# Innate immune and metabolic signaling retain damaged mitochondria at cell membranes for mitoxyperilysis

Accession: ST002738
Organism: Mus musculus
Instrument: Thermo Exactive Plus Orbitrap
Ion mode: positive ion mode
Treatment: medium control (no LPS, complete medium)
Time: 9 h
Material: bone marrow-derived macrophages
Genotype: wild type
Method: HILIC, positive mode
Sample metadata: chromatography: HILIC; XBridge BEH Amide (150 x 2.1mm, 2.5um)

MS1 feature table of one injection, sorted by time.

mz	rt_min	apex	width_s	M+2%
220.9092	15.20	7.9e7	11	66
396.7815	15.20	1.8e7	9	-
278.8675	15.20	1.7e7	11	-
280.8645	15.20	1.7e7	11	-
338.8229	15.20	1.6e7	11	-
336.8259	15.20	1.3e7	11	-
454.7403	15.20	1.3e7	9	78
398.7786	15.20	1.2e7	9	-
224.9033	15.20	8.5e6	9	-
512.6992	15.20	7.9e6	18	-
340.8200	15.20	7.7e6	11	-
514.6963	15.20	7.7e6	16	48
480.7820	15.20	6.9e6	9	-
452.7432	15.20	6.6e6	9	-
282.8615	15.20	5.4e6	11	-
458.7344	15.20	4.0e6	9	-
400.7756	15.20	3.9e6	9	-
510.7021	15.20	3.4e6	11	-
140.0681	15.24	7.4e7	9	-
420.8261	15.24	1.8e7	9	-
302.9119	15.24	1.5e7	9	64
418.8290	15.24	1.4e7	9	-
360.8704	15.24	1.4e7	7	-
362.8674	15.24	1.3e7	9	-
478.7849	15.24	1.2e7	9	-
442.8736	15.24	1.1e7	11	-
422.8231	15.24	9.1e6	9	-
162.9508	15.24	9.0e6	11	-
444.8706	15.24	8.7e6	9	-
502.8296	15.24	8.3e6	7	-
500.8324	15.24	6.6e6	7	-
560.7874	15.24	6.1e6	7	-
230.9380	15.24	5.3e6	9	-
562.7845	15.24	4.0e6	7	-
364.8644	15.24	3.9e6	7	-
504.8266	15.24	3.8e6	7	-
244.9536	15.27	1.8e8	11	33
408.9594	15.27	4.2e7	9	32
326.9563	15.27	2.2e7	9	31
466.9182	15.27	1.8e7	9	-
384.9149	15.27	1.6e7	7	62
548.9219	15.27	1.3e7	9	-
468.9153	15.27	1.2e7	9	-
550.9188	15.27	8.2e6	9	-
712.9259	15.27	7.6e6	7	-
194.0221	15.27	6.5e6	16	4
632.9203	15.27	6.3e6	7	-
524.8772	15.27	5.4e6	7	-
185.1147	15.31	3.1e8	199	-
490.9628	15.31	3.3e7	11	29
572.9653	15.31	1.8e7	11	-
654.9680	15.31	1.4e7	13	31
736.9706	15.31	1.3e7	13	29
254.9823	15.31	9.8e6	25	-
574.9622	15.31	5.5e6	11	-
358.0275	15.31	3.8e6	13	-
818.9732	15.35	1.2e7	13	28
418.9881	15.35	3.7e6	22	-
871.9959	15.35	3.7e6	13	-
830.9952	15.35	3.5e6	11	-
748.9912	15.35	3.5e6	13	7
500.9916	15.35	3.3e6	22	-
203.0525	15.38	8.9e6	16	-
435.0081	15.42	3.7e6	56	-
226.1047	15.46	1.5e7	11	-
802.0158	15.46	8.2e6	18	-
308.1073	15.46	6.9e6	11	-
884.0184	15.46	6.7e6	18	-
720.0132	15.46	5.3e6	18	-
162.0501	15.57	6.6e7	11	-
326.0555	15.57	4.8e7	13	1
572.0645	15.57	1.7e7	13	3
490.0619	15.57	1.5e7	13	2
408.0585	15.57	1.1e7	11	-
654.0671	15.57	8.6e6	13	5
244.0528	15.57	7.4e6	11	-
736.0696	15.57	6.6e6	13	-
818.0723	15.57	4.1e6	13	-
226.0448	15.61	1.4e7	16	-
390.0504	15.61	6.1e6	16	10
169.9857	15.65	1.6e8	9	5
333.9912	15.65	8.3e7	11	4
580.0002	15.65	5.3e7	11	3
148.0038	15.65	4.3e7	9	5
497.9977	15.65	4.1e7	11	4
415.9942	15.65	3.8e7	11	5
251.9884	15.65	3.7e7	11	4
662.0028	15.65	2.5e7	11	3
744.0055	15.65	1.8e7	11	3
644.9931	15.65	1.7e7	9	-
826.0082	15.65	1.4e7	11	5
562.9906	15.65	1.2e7	9	-
398.9846	15.65	1.2e7	9	-
480.9881	15.65	1.0e7	9	-
316.9817	15.65	9.7e6	9	-
726.9958	15.65	7.0e6	9	-
808.9983	15.65	6.0e6	9	-
391.0488	15.65	5.7e6	9	-
637.0573	15.65	5.5e6	9	-
555.0546	15.65	4.4e6	9	-
